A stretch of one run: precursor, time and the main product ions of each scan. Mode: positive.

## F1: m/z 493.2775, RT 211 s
113.0541 | 0.162
151.9931 | 0.167
181.1263 | 0.162
199.1127 | 0.213
211.1402 | 1.000
212.1421 | 0.224
239.9553 | 0.155
240.0759 | 0.250
254.0948 | 0.215
256.0955 | 0.157
256.2604 | 0.199
259.1055 | 0.271
262.0997 | 0.160
264.0583 | 0.155
266.0202 | 0.220
279.0330 | 0.174
285.9880 | 0.227
301.9439 | 0.188
307.0845 | 0.171
309.0515 | 0.188
311.0676 | 0.174
311.1589 | 0.199
342.6503 | 0.171
366.1211 | 0.190
380.1906 | 0.544
431.1808 | 0.194
458.2366 | 0.208
493.2801 | 0.699

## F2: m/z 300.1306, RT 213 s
121.0972 | 0.141
130.0593 | 0.314
132.0766 | 0.155
133.0567 | 0.097
144.0728 | 0.100
146.0542 | 0.139
157.0707 | 0.361
158.0546 | 0.103
159.0861 | 0.431
160.0899 | 0.131
167.0547 | 0.497
175.0813 | 0.200
176.9343 | 0.106
183.1457 | 0.152
185.0675 | 0.193
202.0686 | 0.124
210.0755 | 0.096
211.0819 | 1.000
222.0757 | 0.241
236.0923 | 0.154
237.0982 | 0.104
239.0783 | 0.656
240.0816 | 0.170
247.0827 | 0.438
254.1250 | 0.142
269.1254 | 0.099
282.1241 | 0.145
283.1048 | 0.431

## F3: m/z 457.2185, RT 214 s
128.1008 | 0.925
136.0703 | 0.203
164.1017 | 0.328
165.0501 | 0.317
178.0806 | 0.561
182.0758 | 0.720
184.0146 | 0.289
190.9960 | 0.211
197.0445 | 0.200
211.1400 | 0.888
212.1242 | 0.282
224.0879 | 0.961
230.1353 | 0.713
231.1361 | 0.366
249.1546 | 0.198
260.0925 | 0.244
272.1056 | 0.228
280.1130 | 0.259
289.1177 | 0.228
291.1083 | 0.256
291.1669 | 0.604
295.1642 | 0.435
313.2008 | 0.233
337.1740 | 1.000
338.1786 | 0.282
339.1845 | 0.224
373.1736 | 0.660
374.1786 | 0.425

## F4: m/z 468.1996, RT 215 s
205.0923 | 0.412
211.1405 | 0.500
225.0402 | 0.133
226.0612 | 0.182
240.0773 | 0.119
282.1261 | 0.171
294.1276 | 0.123
306.1430 | 0.761
307.1468 | 0.132
310.1563 | 0.250
328.1680 | 0.123
330.1432 | 0.478
333.8783 | 0.110
338.1887 | 0.965
339.1905 | 0.211
348.1538 | 1.000
349.1519 | 0.153
356.1965 | 0.124
364.2037 | 0.166
371.1614 | 0.124
380.0085 | 0.110
384.1572 | 0.145
385.1537 | 0.145
396.6604 | 0.113
414.1607 | 0.179
429.1723 | 0.111
447.1739 | 0.136
454.1660 | 0.135

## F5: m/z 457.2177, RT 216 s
126.0493 | 0.078
128.1016 | 1.000
129.1042 | 0.073
136.0694 | 0.081
155.9819 | 0.093
164.1011 | 0.144
165.0503 | 0.153
168.0542 | 0.093
169.9988 | 0.103
178.0815 | 0.228
182.0752 | 0.271
192.0598 | 0.070
211.1378 | 0.116
212.0446 | 0.085
224.0875 | 0.399
225.0911 | 0.081
230.1351 | 0.470
248.1463 | 0.111
269.9703 | 0.080
277.1545 | 0.072
283.0705 | 0.122
291.1691 | 0.362
295.1638 | 0.301
337.1732 | 0.652
338.1782 | 0.114
359.2324 | 0.073
373.1749 | 0.289
374.1751 | 0.073

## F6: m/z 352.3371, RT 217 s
113.0735 | 0.433
118.0799 | 0.273
125.1263 | 0.356
154.0629 | 0.215
164.0759 | 0.265
165.0522 | 0.215
178.9621 | 0.225
180.0816 | 0.233
195.1164 | 0.236
199.1812 | 0.294
201.1603 | 0.244
207.0822 | 0.225
208.0704 | 0.742
211.0106 | 0.218
211.1388 | 1.000
212.1013 | 0.233
212.1247 | 0.382
213.0836 | 0.222
218.0414 | 0.309
219.9708 | 0.244
227.1953 | 0.389
229.0068 | 0.240
244.0818 | 0.462
257.1313 | 0.222
277.1625 | 0.229
283.8493 | 0.269
290.9976 | 0.265
323.1701 | 0.622

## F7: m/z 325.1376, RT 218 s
137.0522 | 0.095
145.0528 | 0.069
147.0388 | 0.108
147.0840 | 0.093
152.0393 | 0.067
159.0900 | 0.107
163.1019 | 0.067
165.0493 | 0.096
175.0822 | 0.111
177.8985 | 0.070
187.1172 | 0.101
189.0954 | 0.122
191.0772 | 1.000
192.0804 | 0.133
193.9605 | 0.071
195.0501 | 0.076
197.9571 | 0.088
198.9125 | 0.083
201.0435 | 0.080
201.1317 | 0.071
211.9931 | 0.073
219.0493 | 0.094
240.1101 | 0.097
241.1492 | 0.072
261.1215 | 0.077
279.0904 | 0.519
280.0940 | 0.130
322.1724 | 0.090

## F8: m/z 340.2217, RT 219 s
153.1331 | 1.000
155.1015 | 0.246
167.9412 | 0.104
172.1284 | 0.311
173.1284 | 0.099
174.1053 | 0.127
179.9831 | 0.179
180.0148 | 0.102
181.1275 | 0.450
184.9403 | 0.127
184.9843 | 0.120
189.9759 | 0.186
190.0451 | 0.125
190.0848 | 0.147
193.9843 | 0.120
209.1250 | 0.209
211.1400 | 0.152
215.1743 | 0.166
220.9251 | 0.100
229.0231 | 0.105
229.1547 | 0.141
233.1211 | 0.094
236.9963 | 0.112
258.0921 | 0.097
271.1216 | 0.127
273.8728 | 0.107
298.3099 | 0.156
303.9229 | 0.107

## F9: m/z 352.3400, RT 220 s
133.0269 | 0.161
143.1199 | 0.153
145.9526 | 0.139
154.0679 | 0.139
155.1000 | 0.157
183.1441 | 0.292
190.9974 | 0.153
201.9700 | 0.151
210.0013 | 0.159
211.0109 | 0.182
211.1393 | 1.000
217.9545 | 0.153
227.1966 | 0.630
229.0248 | 0.166
231.2123 | 0.162
237.0271 | 0.331
255.0397 | 0.149
260.9695 | 0.221
263.0452 | 0.147
267.0752 | 0.579
277.1637 | 0.155
277.8915 | 0.166
280.1318 | 0.145
282.0726 | 0.233
285.0868 | 0.341
296.1012 | 0.192
309.1899 | 0.174
336.2030 | 0.288

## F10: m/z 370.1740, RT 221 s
129.0485 | 0.228
165.0862 | 0.073
183.1075 | 0.105
198.0286 | 0.065
208.0913 | 0.088
211.1390 | 0.282
212.0455 | 0.056
227.1246 | 0.308
253.9951 | 1.000
254.0913 | 0.062
254.9983 | 0.098
264.0541 | 0.105
272.0038 | 0.066
282.0648 | 0.137
308.0822 | 0.068
310.0592 | 0.090
328.0687 | 0.298
328.1692 | 0.056
329.0709 | 0.073
331.1039 | 0.058
346.0758 | 0.070
352.0685 | 0.133
353.3397 | 0.059
355.1823 | 0.062
363.2334 | 0.063
367.1466 | 0.076
368.2327 | 0.075
370.1741 | 0.568

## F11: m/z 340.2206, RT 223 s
109.0684 | 0.145
119.0798 | 0.156
120.0755 | 0.224
153.0149 | 0.166
153.1326 | 1.000
172.1274 | 0.196
181.1289 | 0.769
187.9509 | 0.189
203.9930 | 0.185
205.9882 | 0.145
209.1250 | 0.189
210.0205 | 0.164
211.0696 | 0.164
211.1391 | 0.649
226.0038 | 0.180
243.8303 | 0.147
243.9627 | 0.166
246.9741 | 0.147
250.0937 | 0.147
253.0765 | 0.154
258.0296 | 0.150
260.0280 | 0.168
267.0985 | 0.168
271.0788 | 0.156
295.1913 | 0.185
298.1639 | 0.152
303.0420 | 0.189
327.1414 | 0.161

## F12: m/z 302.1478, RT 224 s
115.0475 | 0.066
132.0754 | 0.172
142.0598 | 0.118
144.0757 | 0.071
146.0549 | 0.089
158.0778 | 0.068
159.0867 | 1.000
160.0891 | 0.110
166.9399 | 0.055
167.0553 | 0.128
167.1116 | 0.163
170.0558 | 0.245
172.8573 | 0.068
182.0774 | 0.063
188.0666 | 0.095
210.8713 | 0.056
211.0829 | 0.477
223.0825 | 0.065
227.1960 | 0.149
235.0827 | 0.132
237.0990 | 0.085
239.0780 | 0.299
240.0811 | 0.121
247.0832 | 0.076
265.0941 | 0.147
283.1043 | 0.492
284.1092 | 0.166
284.2899 | 0.063

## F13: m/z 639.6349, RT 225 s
133.0444 | 0.056
149.0375 | 0.034
211.1393 | 0.059
245.2237 | 0.022
309.2966 | 0.046
310.1577 | 0.021
311.1606 | 0.022
311.3110 | 0.370
312.3135 | 0.082
313.3020 | 0.030
313.3230 | 0.031
329.3214 | 0.434
330.3260 | 0.122
331.3254 | 0.036
332.3023 | 0.024
371.3169 | 0.108
372.3153 | 0.035
385.3329 | 0.039
387.3119 | 0.033
388.3162 | 0.032
405.3218 | 0.068
406.3310 | 0.035
507.3232 | 0.037
508.3172 | 0.038
605.4272 | 0.105
606.4200 | 0.023
607.4187 | 0.029
639.6302 | 1.000

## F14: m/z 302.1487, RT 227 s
113.0558 | 0.043
130.0595 | 0.079
132.0755 | 0.228
142.0591 | 0.078
144.0771 | 0.092
153.0972 | 0.264
154.1027 | 0.052
159.0862 | 1.000
160.0885 | 0.127
165.0963 | 0.095
167.0549 | 0.269
167.1124 | 0.221
170.0547 | 0.185
171.0583 | 0.067
172.0715 | 0.081
180.8618 | 0.082
185.0674 | 0.070
211.0824 | 0.565
212.0871 | 0.099
222.0755 | 0.050
227.1975 | 0.059
235.0820 | 0.067
239.0773 | 0.166
247.0837 | 0.144
265.0932 | 0.068
281.1813 | 0.053
283.1065 | 0.234
299.1948 | 0.084

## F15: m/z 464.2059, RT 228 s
114.0517 | 0.142
141.9531 | 0.146
144.0792 | 0.112
159.0862 | 0.146
170.0566 | 0.149
171.0710 | 0.234
184.0136 | 0.185
208.0853 | 0.109
211.1390 | 0.190
222.0851 | 0.141
225.0401 | 0.148
226.0461 | 0.115
238.0833 | 0.129
240.0993 | 0.699
241.0998 | 0.135
244.9025 | 0.118
258.1093 | 0.541
276.1209 | 0.273
285.1213 | 0.810
286.1233 | 0.114
303.1320 | 1.000
315.1162 | 0.222
344.8580 | 0.122
351.1322 | 0.118
410.1708 | 0.115
413.8085 | 0.115
428.1823 | 0.139
464.2082 | 0.172

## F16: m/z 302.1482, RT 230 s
130.0592 | 0.092
132.0749 | 0.258
142.0586 | 0.086
144.0740 | 0.115
146.0536 | 0.090
153.0972 | 0.372
159.0861 | 1.000
160.0708 | 0.127
160.0897 | 0.209
167.0559 | 0.260
167.1124 | 0.093
170.0557 | 0.308
171.0581 | 0.076
180.8630 | 0.110
185.0661 | 0.159
188.0654 | 0.071
194.9365 | 0.109
207.0876 | 0.076
211.0823 | 0.696
222.0751 | 0.174
223.0794 | 0.092
235.0847 | 0.111
239.0780 | 0.177
247.0825 | 0.144
265.0946 | 0.177
283.1043 | 0.321
284.1075 | 0.121
285.1231 | 0.094

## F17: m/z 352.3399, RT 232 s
113.0725 | 0.381
127.0878 | 0.415
143.1189 | 0.306
150.0095 | 0.289
162.0692 | 0.241
166.1175 | 0.259
171.1519 | 0.275
172.0702 | 0.265
178.0822 | 0.299
194.1112 | 0.486
199.0226 | 0.340
199.0804 | 0.289
199.9755 | 0.534
211.1388 | 0.667
212.1239 | 0.725
221.1008 | 0.361
225.0395 | 0.259
227.1978 | 1.000
228.2017 | 0.299
242.9547 | 0.282
249.0976 | 0.259
266.0813 | 0.289
267.0744 | 0.340
281.1216 | 0.255
283.1065 | 0.252
295.1910 | 0.286
309.1832 | 0.289
337.1953 | 0.388

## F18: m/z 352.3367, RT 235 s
135.0499 | 0.116
139.0806 | 0.085
155.1012 | 0.203
167.0796 | 0.087
176.1050 | 0.096
188.0650 | 0.117
194.1135 | 0.122
205.0924 | 0.098
210.0824 | 0.145
211.1396 | 1.000
212.1233 | 0.242
219.9727 | 0.113
225.0841 | 0.116
225.1156 | 0.084
227.1971 | 0.196
244.1395 | 0.084
249.0995 | 0.087
256.9760 | 0.089
266.0799 | 0.143
267.0751 | 0.246
275.1748 | 0.087
277.1642 | 0.286
291.1385 | 0.125
307.0710 | 0.087
309.1789 | 0.239
322.0521 | 0.142
323.1683 | 0.165
336.1891 | 0.137

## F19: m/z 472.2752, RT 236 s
125.0529 | 0.480
133.0800 | 0.794
150.9298 | 0.227
151.0914 | 0.430
155.0672 | 0.277
173.0792 | 0.253
175.0930 | 0.404
177.1062 | 0.314
194.1093 | 0.195
195.1173 | 0.528
202.9511 | 0.248
206.0971 | 0.206
207.0739 | 0.211
211.1404 | 1.000
226.0460 | 0.208
231.1650 | 0.327
243.1190 | 0.277
248.9592 | 0.195
257.1054 | 0.322
261.1295 | 0.356
262.0287 | 0.369
282.1230 | 0.419
287.1447 | 0.546
300.1316 | 0.865
308.9380 | 0.317
363.1997 | 0.219
418.9946 | 0.306
455.2485 | 0.543

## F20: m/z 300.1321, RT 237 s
132.0751 | 0.237
139.0813 | 0.156
146.0537 | 0.123
155.0754 | 0.166
157.0708 | 0.198
159.0866 | 0.889
167.0553 | 0.542
167.1134 | 0.257
170.0551 | 0.123
175.0816 | 0.224
181.0706 | 0.136
185.0657 | 0.293
195.0509 | 0.125
211.0825 | 1.000
212.0852 | 0.210
213.0622 | 0.159
219.0873 | 0.163
222.0741 | 0.181
223.0840 | 0.183
235.0816 | 0.288
236.0906 | 0.158
237.0983 | 0.227
239.0790 | 0.542
247.0817 | 0.189
254.1237 | 0.155
265.0949 | 0.202
283.1059 | 0.646
284.1083 | 0.204

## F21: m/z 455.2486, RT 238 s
162.0502 | 0.293
169.9964 | 0.268
177.0923 | 0.176
194.1111 | 0.173
209.1243 | 0.236
210.0280 | 0.222
211.1391 | 1.000
212.1425 | 0.260
225.0861 | 0.182
228.0851 | 0.203
233.0885 | 0.363
247.9911 | 0.228
251.1452 | 0.179
252.1496 | 0.217
262.0267 | 0.190
264.0546 | 0.282
268.1115 | 0.176
273.0027 | 0.176
282.8917 | 0.228
292.0818 | 0.228
300.0320 | 0.268
311.1622 | 0.274
317.0809 | 0.176
329.1124 | 0.255
336.1244 | 0.187
340.8232 | 0.258
359.0935 | 0.184
379.7601 | 0.176

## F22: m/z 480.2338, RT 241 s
164.1015 | 0.155
188.0667 | 0.141
194.1125 | 0.142
196.1279 | 0.189
205.0933 | 0.264
212.1249 | 0.152
230.1347 | 0.805
231.1369 | 0.066
239.1356 | 0.148
248.1451 | 0.104
258.1083 | 0.059
283.1050 | 0.173
313.1199 | 0.055
318.1801 | 0.071
331.1277 | 0.100
350.1854 | 0.064
396.1909 | 1.000
397.1945 | 0.194
398.2043 | 0.076
408.1911 | 0.099
426.2005 | 0.219
427.2054 | 0.066
444.2133 | 0.337
445.2164 | 0.088
462.2228 | 0.065

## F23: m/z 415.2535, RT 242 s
184.0667 | 0.333
194.0389 | 0.337
194.1085 | 0.498
198.0280 | 0.362
211.1393 | 0.687
213.0465 | 0.296
218.0852 | 0.342
222.1100 | 0.333
225.0418 | 0.486
226.0619 | 0.354
231.0383 | 0.432
237.0657 | 0.424
240.0751 | 0.448
241.1541 | 0.412
248.8539 | 0.296
252.0373 | 0.375
255.1069 | 0.342
258.0535 | 0.379
265.1086 | 0.313
295.1913 | 0.568
300.9892 | 0.337
309.1767 | 0.839
310.1842 | 0.337
312.1704 | 0.572
319.1616 | 0.407
344.9919 | 0.506
355.1841 | 1.000
356.1874 | 0.576

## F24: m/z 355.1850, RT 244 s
116.0466 | 0.127
121.0578 | 0.200
139.0808 | 0.121
140.0636 | 0.106
155.0999 | 0.176
156.9773 | 0.101
166.1157 | 0.114
167.0773 | 0.102
172.0557 | 0.102
175.0805 | 0.191
180.0958 | 0.151
194.1119 | 0.538
205.8462 | 0.099
209.1252 | 0.124
211.1397 | 0.551
212.1245 | 1.000
213.1255 | 0.161
215.0762 | 0.179
217.9567 | 0.136
217.9797 | 0.096
219.9498 | 0.124
219.9757 | 0.098
253.1149 | 0.096
294.1424 | 0.143
295.1589 | 0.126
295.1913 | 0.117
309.1777 | 0.399
319.1615 | 0.113

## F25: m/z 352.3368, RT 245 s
121.0605 | 0.126
121.0956 | 0.125
129.1025 | 0.113
138.0155 | 0.130
162.0860 | 0.163
167.0757 | 0.156
180.0969 | 0.466
183.1436 | 0.131
194.1130 | 1.000
209.1254 | 0.163
211.1399 | 0.649
212.1229 | 0.943
212.1420 | 0.294
213.1256 | 0.139
225.1202 | 0.139
227.1976 | 0.344
231.0690 | 0.146
232.9581 | 0.146
235.1413 | 0.125
240.1204 | 0.114
249.1545 | 0.122
253.2317 | 0.117
280.1283 | 0.138
291.1426 | 0.114
295.1631 | 0.470
309.1794 | 0.628
319.1643 | 0.163
335.1375 | 0.115

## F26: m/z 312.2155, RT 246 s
154.0609 | 0.049
155.1013 | 0.046
181.0714 | 1.000
182.0748 | 0.229
192.0614 | 0.079
256.2617 | 0.044
294.2038 | 0.088
310.1166 | 0.140
312.2130 | 0.041

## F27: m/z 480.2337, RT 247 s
164.1024 | 0.137
187.0589 | 0.113
188.0663 | 0.328
196.1299 | 0.128
210.0892 | 0.102
211.1409 | 0.290
212.1237 | 0.095
214.0815 | 0.254
230.1344 | 0.919
231.0726 | 0.105
231.1393 | 0.079
239.1362 | 0.126
248.1479 | 0.134
254.0923 | 0.114
272.0894 | 0.163
283.1050 | 0.200
310.1562 | 0.133
313.1161 | 0.212
331.1263 | 0.133
350.1900 | 0.079
389.1695 | 0.093
396.1921 | 1.000
397.1938 | 0.345
398.2032 | 0.087
426.2050 | 0.151
427.2028 | 0.102
433.1636 | 0.222
444.2126 | 0.265

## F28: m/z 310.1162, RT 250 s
181.0712 | 1.000
182.0746 | 0.133
262.0938 | 0.058
308.1005 | 0.046
310.1159 | 0.133

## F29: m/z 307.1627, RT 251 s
181.0709 | 1.000
182.0750 | 0.146
219.0878 | 0.184
220.0932 | 0.054
247.0829 | 0.395
248.0858 | 0.051
249.0854 | 0.120
250.0908 | 0.044
252.1098 | 0.068
262.0943 | 0.506
263.0984 | 0.107
264.1103 | 0.236
265.1135 | 0.074
280.1040 | 0.054
290.0904 | 0.171
291.0933 | 0.042

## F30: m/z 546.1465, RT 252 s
154.0680 | 0.442
166.0781 | 0.255
211.1415 | 0.821
226.0464 | 0.226
264.0529 | 0.242
279.1319 | 0.226
282.0634 | 0.234
283.0717 | 0.268
285.0643 | 0.338
291.0139 | 0.213
295.0949 | 0.306
295.1926 | 0.216
298.9773 | 0.216
300.0305 | 1.000
301.0359 | 0.265
302.0286 | 0.480
308.1013 | 0.234
309.1497 | 0.262
313.1120 | 0.236
313.2044 | 0.288
318.0426 | 0.696
319.0462 | 0.325
336.0094 | 0.746
338.0047 | 0.527
354.0203 | 0.390
356.0170 | 0.322
369.0722 | 0.255
412.0980 | 0.221

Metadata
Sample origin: Aspergillus fumigatus
MS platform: impact II
Study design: Aspergillus fumigatus CBS144.89 was grown in three different media (AF6, YPD and EG:JM). The design compares metabolite profiles across media.
Strain: CBS144.89
Medium: EG:JM
Study: Aspergillus fumigatus CBS144.89 in different media
MassIVE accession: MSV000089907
